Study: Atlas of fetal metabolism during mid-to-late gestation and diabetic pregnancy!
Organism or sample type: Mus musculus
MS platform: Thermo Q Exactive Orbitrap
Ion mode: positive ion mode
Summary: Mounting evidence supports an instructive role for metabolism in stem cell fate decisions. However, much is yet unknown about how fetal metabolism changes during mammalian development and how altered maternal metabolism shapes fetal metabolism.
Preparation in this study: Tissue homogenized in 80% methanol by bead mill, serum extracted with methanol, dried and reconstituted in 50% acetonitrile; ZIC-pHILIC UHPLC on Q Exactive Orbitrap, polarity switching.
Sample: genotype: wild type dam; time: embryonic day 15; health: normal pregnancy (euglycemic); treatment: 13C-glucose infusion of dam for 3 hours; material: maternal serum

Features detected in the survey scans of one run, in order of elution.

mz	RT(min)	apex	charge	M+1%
132.0458	7.17	1.1e5	-	-
206.0620	7.17	9.7e4	-	-
225.0457	7.17	8.8e4	-	-
389.1343	7.17	8.7e4	-	-
289.0954	7.17	8.2e4	-	-
245.1122	7.17	7.8e4	-	-
250.0984	7.17	6.8e4	-	-
500.2157	7.17	6.7e4	-	-
148.0033	7.22	4.8e5	-	-
90.0323	7.22	2.0e5	-	-
398.0313	7.22	1.9e5	-	-
970.4763	7.22	1.9e5	-	-
86.0604	7.22	1.7e5	-	-
114.0549	7.22	1.6e5	-	-
273.1274	7.22	1.3e5	-	-
90.0776	7.22	1.3e5	-	-
229.1287	7.22	1.0e5	-	-
287.0886	7.22	8.9e4	-	-
257.0791	7.22	6.5e4	-	-
263.1227	7.22	5.6e4	-	-
270.1171	7.28	4.1e5	-	-
314.1447	7.28	3.8e5	-	-
773.0738	7.28	2.8e5	-	-
343.1630	7.28	2.6e5	-	-
523.0454	7.28	2.6e5	-	-
276.1373	7.28	2.6e5	-	-
970.6967	7.28	9.3e4	-	-
127.0197	7.28	8.6e4	-	-
164.0912	7.28	7.3e4	-	-
291.1172	7.28	5.8e4	-	-
386.1443	7.28	5.5e4	-	-
876.4333	7.28	5.1e4	-	-
240.0858	7.28	4.3e4	-	-
590.1107	7.32	3.5e5	-	-
90.0642	7.32	2.1e5	-	-
715.1250	7.32	2.0e5	-	-
90.0783	7.32	1.9e5	-	-
125.9842	7.32	1.7e5	-	-
90.0522	7.32	1.4e5	-	-
87.0789	7.32	1.4e5	-	-
468.1068	7.32	1.4e5	-	-
126.0600	7.32	1.3e5	-	-
593.1207	7.32	1.2e5	-	-
775.0690	7.32	9.0e4	-	-
91.0522	7.32	7.1e4	-	-
93.0749	7.32	6.8e4	-	-
103.1230	7.32	6.4e4	-	-
376.0495	7.37	2.7e5	-	-
127.0210	7.37	1.9e5	-	-
626.0775	7.37	1.9e5	-	-
501.0635	7.37	1.8e5	-	-
72.0556	7.37	1.7e5	-	-
90.0453	7.37	6.3e4	-	-
617.1769	7.37	4.6e4	-	-
147.0858	7.42	4.5e5	-	-
147.0672	7.42	4.2e5	-	-
148.0979	7.42	2.8e5	-	-
217.1288	7.42	2.6e5	-	-
126.0055	7.42	2.3e5	-	-
772.1448	7.42	1.4e5	-	-
167.0480	7.42	1.3e5	-	-
897.1594	7.42	1.1e5	-	-
126.0392	7.42	9.4e4	-	-
392.1645	7.42	8.1e4	-	-
177.1228	7.42	7.0e4	-	-
189.1227	7.47	4.0e5	-	-
225.1224	7.47	3.0e5	-	-
647.1318	7.47	2.4e5	-	-
272.0899	7.47	1.9e5	-	-
150.0659	7.47	1.0e5	-	-
150.0370	7.47	9.1e4	-	-
762.2419	7.47	7.1e4	-	-
278.1446	7.47	7.0e4	-	-
75.0313	7.47	6.5e4	-	-
522.1183	7.52	3.5e5	-	-
130.0655	7.52	3.0e5	1	18
149.1021	7.52	2.9e5	-	-
296.1545	7.52	2.7e5	-	-
149.0887	7.52	2.4e5	-	-
543.1722	7.52	1.3e5	-	-
85.0480	7.52	1.2e5	-	-
307.1123	7.52	1.1e5	-	-
86.0513	7.52	9.9e4	-	-
968.8077	7.52	9.0e4	-	-
130.0307	7.52	8.5e4	-	-
87.0556	7.52	5.4e4	-	-
219.1738	7.52	4.6e4	-	-
171.0759	7.57	2.4e5	-	-
147.1024	7.57	2.2e5	-	-
130.0884	7.57	1.8e5	-	-
261.1435	7.57	1.4e5	-	-
152.0469	7.57	1.1e5	-	-
258.0744	7.57	9.5e4	-	-
338.1542	7.57	8.5e4	-	-
278.1236	7.57	7.9e4	-	-
302.1447	7.57	7.0e4	-	-
521.2073	7.57	6.2e4	-	-
136.0212	7.57	5.8e4	-	-
302.0697	7.57	3.5e4	-	-
125.0707	7.57	3.3e4	-	-
358.1626	7.62	4.0e5	1	27
268.1016	7.62	2.3e5	-	-
274.1215	7.62	1.7e5	-	-
294.0631	7.62	1.5e5	-	-
970.3611	7.62	1.2e5	-	-
160.1078	7.62	1.2e5	-	-
204.1334	7.62	1.0e5	-	-
173.0914	7.62	9.3e4	-	-
363.1494	7.67	3.0e5	-	-
208.1173	7.67	2.7e5	1	21
161.1277	7.67	2.7e5	-	-
295.1124	7.67	1.6e5	-	-
264.0524	7.67	1.2e5	-	-
301.1326	7.67	1.0e5	-	-
163.0708	7.67	8.0e4	-	-
215.0935	7.67	5.1e4	-	-
251.0688	7.67	4.2e4	-	-
456.0578	7.72	3.8e5	-	-
143.1176	7.72	3.3e5	-	-
360.1486	7.72	2.3e5	-	-
222.1067	7.72	1.9e5	-	-
214.1372	7.72	1.8e5	-	-
477.1121	7.72	1.8e5	-	-
212.0129	7.72	7.4e4	-	-
196.1269	7.72	5.8e4	-	-
119.0895	7.72	4.8e4	-	-
517.1266	7.77	4.4e5	-	-
189.0864	7.77	3.0e5	-	-
73.4522	7.77	2.5e5	-	-
266.1224	7.77	1.7e5	-	-
547.1172	7.77	1.6e5	-	-
326.1070	7.77	1.3e5	-	-
265.0227	7.77	1.2e5	-	-
317.0835	7.77	1.2e5	-	-
420.3175	7.77	5.9e4	-	-
308.0900	7.81	3.3e5	-	-
291.0840	7.81	2.4e5	-	-
172.0599	7.81	2.1e5	-	-
464.0810	7.81	2.0e5	-	-
193.0805	7.81	1.4e5	-	-
346.0193	7.81	1.2e5	-	-
420.0908	7.81	9.5e4	-	-
516.1232	7.81	5.8e4	-	-
826.0988	7.86	4.7e5	2	66
175.0310	7.86	4.0e5	-	-
293.0646	7.86	3.8e5	-	-
624.1312	7.86	3.4e5	-	-
376.0630	7.86	3.3e5	-	-
293.1333	7.86	3.1e5	-	-
331.5454	7.86	2.7e5	-	-
330.9625	7.86	2.4e5	-	-
331.0870	7.86	1.9e5	-	-
293.0559	7.86	1.8e5	-	-
139.0174	7.86	1.7e5	-	-
370.5305	7.86	1.7e5	-	-
331.1290	7.86	1.7e5	-	-
391.1013	7.86	1.3e5	-	-
305.1001	7.86	9.3e4	-	-
296.0892	7.86	8.0e4	-	-
97.9915	7.86	7.7e4	-	-
433.3295	7.86	6.7e4	-	-
128.0005	7.86	6.5e4	-	-
105.0741	7.86	4.0e4	-	-
132.0652	7.91	4.5e5	-	-
818.1093	7.91	4.2e5	2	84
293.0296	7.91	4.0e5	-	-
102.0541	7.91	4.0e5	-	-
293.1617	7.91	3.4e5	-	-
82.7601	7.91	3.2e5	-	-
293.1236	7.91	3.1e5	-	-
339.0338	7.91	3.0e5	-	-
406.0750	7.91	2.9e5	-	-
287.0536	7.91	2.8e5	-	-
73.5643	7.91	1.9e5	-	-
166.0255	7.91	1.9e5	-	-
328.0812	7.91	1.8e5	-	-
271.5692	7.91	1.7e5	-	-
393.0439	7.91	1.6e5	-	-
125.9850	7.91	1.5e5	-	-
655.0895	7.91	1.4e5	-	-
348.0699	7.91	1.2e5	-	-
828.0926	7.91	8.7e4	-	-
400.2427	7.91	8.3e4	-	-
372.2615	7.91	7.4e4	-	-
73.5244	7.91	6.4e4	-	-
203.1133	7.96	3.0e5	-	-
649.0950	7.96	2.9e5	-	-
323.0546	7.96	2.8e5	-	-
88.0385	7.96	1.6e5	-	-
602.1324	7.96	1.3e5	-	-
175.0709	7.96	1.3e5	-	-
91.2862	7.96	1.2e5	-	-
314.9904	7.96	1.0e5	-	-
146.0433	7.96	7.1e4	-	-
330.1683	7.96	6.2e4	-	-
315.1479	7.96	6.1e4	-	-
151.1111	7.96	4.8e4	-	-
195.0874	7.96	4.6e4	-	-
315.1225	8.01	4.7e5	1	20
637.1138	8.01	4.4e5	2	60
315.0856	8.01	4.2e5	-	-
638.1142	8.01	3.7e5	-	-
293.1679	8.01	3.4e5	-	-
480.0841	8.01	2.3e5	-	-
247.0915	8.01	2.2e5	-	-
332.0926	8.01	1.9e5	-	-
76.0397	8.01	1.7e5	-	-
315.1416	8.01	1.7e5	-	-
802.6340	8.01	1.6e5	-	-
371.0739	8.01	1.2e5	-	-
276.1950	8.01	1.0e5	-	-
506.1388	8.01	9.5e4	-	-
228.1221	8.01	7.3e4	-	-
943.1838	8.06	4.4e5	1	86
337.0481	8.06	3.4e5	1	27
607.1557	8.06	2.3e5	1	52
78.7658	8.06	2.1e5	-	-
374.1029	8.06	2.0e5	-	-
123.0402	8.06	1.4e5	-	-
222.0786	8.06	1.2e5	-	-
116.1069	8.06	7.9e4	-	-
164.0663	8.06	5.3e4	-	-
490.1613	8.12	3.2e5	1	51
384.1134	8.12	3.1e5	1	26
315.2097	8.12	2.5e5	-	-
116.0706	8.12	1.4e5	-	-
315.0303	8.12	1.3e5	-	-
429.9782	8.12	1.0e5	-	-
114.0549	8.12	9.2e4	-	-
70.0649	8.12	7.3e4	-	-
651.1055	8.12	5.7e4	-	-
241.1537	8.12	5.6e4	-	-
346.0082	8.17	4.4e5	-	-
177.0997	8.17	3.0e5	1	20
113.0709	8.17	2.0e5	-	-
468.1919	8.17	1.1e5	-	-
144.0652	8.17	1.1e5	-	-
315.0132	8.17	1.0e5	-	-
363.0341	8.17	9.2e4	-	-
164.0913	8.17	8.6e4	-	-
212.0815	8.17	7.3e4	-	-
133.0968	8.17	5.8e4	-	-
217.1063	8.17	4.0e4	-	-
188.1278	8.17	3.8e4	-	-
115.0866	8.17	3.7e4	-	-
228.1952	8.17	3.4e4	-	-
158.0808	8.17	2.6e4	-	-
471.0048	8.22	3.3e5	1	16
176.1301	8.22	1.3e5	-	-
387.1890	8.22	9.9e4	-	-
246.1439	8.22	7.6e4	-	-
239.1381	8.28	3.4e5	1	15
334.0813	8.28	2.4e5	-	-
238.0913	8.28	1.1e5	-	-
351.1077	8.28	1.0e5	-	-
212.0838	8.28	9.7e4	-	-
669.0688	8.28	8.7e4	-	-
286.1024	8.28	8.5e4	-	-
255.0461	8.28	8.5e4	-	-
213.0936	8.28	8.0e4	-	-
161.0916	8.28	7.1e4	-	-
188.0548	8.28	4.7e4	-	-
144.9818	8.28	4.5e4	-	-
198.0845	8.28	3.7e4	-	-
549.1510	8.28	3.3e4	-	-
212.0526	8.28	2.6e4	-	-
180.1589	8.28	2.4e4	-	-
252.1434	8.28	2.2e4	-	-
356.0081	8.33	2.9e5	-	-
235.1853	8.33	1.2e5	-	-
245.1125	8.33	1.0e5	-	-
360.1485	8.33	9.5e4	-	-
88.1124	8.33	7.9e4	-	-
134.0809	8.33	7.2e4	-	-
310.0208	8.33	6.4e4	-	-
270.0997	8.33	5.5e4	-	-
145.0492	8.33	5.0e4	-	-
212.1149	8.33	4.3e4	-	-
110.0714	8.33	3.5e4	-	-
129.0656	8.33	1.9e4	-	-
173.0206	8.38	4.0e5	-	-
256.1645	8.38	1.0e5	-	-
257.0609	8.38	8.4e4	-	-
310.1121	8.38	5.8e4	-	-
215.0936	8.38	4.9e4	-	-
360.1274	8.38	4.4e4	-	-
298.0873	8.38	3.8e4	-	-
247.1278	8.38	3.6e4	-	-
343.1220	8.38	2.9e4	-	-
329.0817	8.38	2.2e4	-	-
236.0892	8.43	2.1e5	-	-
307.1125	8.43	1.8e5	-	-
279.1281	8.43	1.7e5	-	-
146.0266	8.43	1.6e5	-	-
205.0813	8.43	1.5e5	-	-
257.0735	8.43	1.4e5	-	-
446.1780	8.43	1.2e5	-	-
212.0632	8.43	9.5e4	-	-
212.1052	8.43	8.9e4	-	-
189.0864	8.43	6.4e4	-	-
371.9957	8.43	5.4e4	-	-
664.0731	8.43	4.7e4	-	-
148.0333	8.43	4.0e4	-	-
262.0368	8.43	3.8e4	-	-
680.0512	8.43	3.7e4	-	-
313.0685	8.43	3.7e4	-	-
234.1329	8.43	3.6e4	-	-
215.0657	8.43	3.6e4	-	-
197.0377	8.43	3.6e4	-	-
256.2627	8.43	2.9e4	-	-
257.1489	8.43	2.5e4	-	-
248.1692	8.43	2.4e4	-	-
171.1375	8.43	2.3e4	-	-
351.0108	8.49	3.6e5	-	-
235.1894	8.49	2.3e5	-	-
168.0287	8.49	2.0e5	-	-
305.1444	8.49	1.5e5	-	-
332.1552	8.49	1.2e5	-	-
212.1782	8.49	1.0e5	-	-
212.0154	8.49	7.8e4	-	-
235.0483	8.49	7.8e4	-	-
172.0712	8.49	7.7e4	-	-
353.0088	8.49	5.8e4	-	-
370.9978	8.49	5.8e4	-	-
306.1478	8.49	5.6e4	-	-
210.0606	8.49	4.2e4	-	-
523.0700	8.49	3.9e4	-	-
315.0217	8.49	3.8e4	-	-
76.0761	8.49	3.6e4	-	-
135.0664	8.49	2.1e4	-	-
228.0708	8.49	2.0e4	-	-
263.0124	8.54	2.4e5	-	-
326.1255	8.54	1.8e5	-	-
212.0427	8.54	1.6e5	-	-
235.1295	8.54	1.4e5	-	-
332.1454	8.54	1.2e5	-	-
231.0969	8.54	1.2e5	-	-
212.1285	8.54	1.2e5	-	-
109.0761	8.54	5.7e4	-	-
555.0890	8.54	5.6e4	-	-
214.0138	8.54	4.3e4	-	-
212.0567	8.54	4.1e4	-	-
160.0964	8.54	3.2e4	-	-
206.0660	8.54	3.2e4	-	-
541.0802	8.54	2.5e4	-	-
151.0961	8.54	2.0e4	-	-
142.0860	8.54	1.8e4	-	-
331.0526	8.59	2.1e5	-	-
122.0269	8.59	1.9e5	-	-
191.0658	8.59	1.8e5	-	-
180.0862	8.59	1.7e5	-	-
175.0822	8.59	1.5e5	-	-
212.0119	8.59	1.1e5	-	-
255.0637	8.59	1.0e5	-	-
122.0811	8.59	8.6e4	-	-
329.0945	8.59	6.3e4	-	-
119.0895	8.59	4.7e4	-	-
255.0079	8.59	3.4e4	-	-
264.0528	8.59	3.4e4	-	-
365.1040	8.59	3.0e4	-	-
154.0439	8.59	2.7e4	-	-
146.0808	8.59	2.5e4	-	-
228.2315	8.59	1.9e4	-	-
251.0689	8.59	1.9e4	-	-
78.7689	8.59	1.8e4	-	-
371.1857	8.65	3.5e5	-	-
323.1802	8.65	2.5e5	1	21
329.2002	8.65	1.7e5	-	-
376.1417	8.65	1.6e5	-	-
315.1570	8.65	1.2e5	-	-
314.1224	8.65	7.5e4	-	-
157.0798	8.65	7.0e4	-	-
381.0991	8.65	6.1e4	-	-
315.0595	8.65	6.0e4	-	-
430.1943	8.65	5.3e4	-	-
374.1932	8.65	4.7e4	-	-
337.1519	8.65	4.6e4	-	-
186.1063	8.65	4.4e4	-	-
458.2253	8.65	4.3e4	-	-
685.1986	8.65	3.8e4	-	-
263.0866	8.70	4.8e5	1	11
234.0765	8.70	2.7e5	-	-
393.1182	8.70	1.3e5	-	-
285.0685	8.70	1.2e5	-	-
296.0968	8.70	6.6e4	-	-
250.0500	8.70	4.7e4	-	-
669.2214	8.70	4.4e4	-	-
588.2316	8.70	4.1e4	-	-
136.0966	8.70	3.0e4	-	-
370.1823	8.70	2.2e4	-	-
261.1074	8.70	2.0e4	-	-
170.1172	8.70	1.6e4	-	-
400.1437	8.76	3.8e5	1	15
312.1748	8.76	7.7e4	-	-
241.0481	8.76	6.2e4	-	-
142.0261	8.81	4.1e5	-	-
262.1026	8.81	1.1e5	-	-
268.1020	8.81	3.1e4	-	-
276.1547	8.86	4.0e5	-	-
219.1333	8.86	1.0e5	-	-
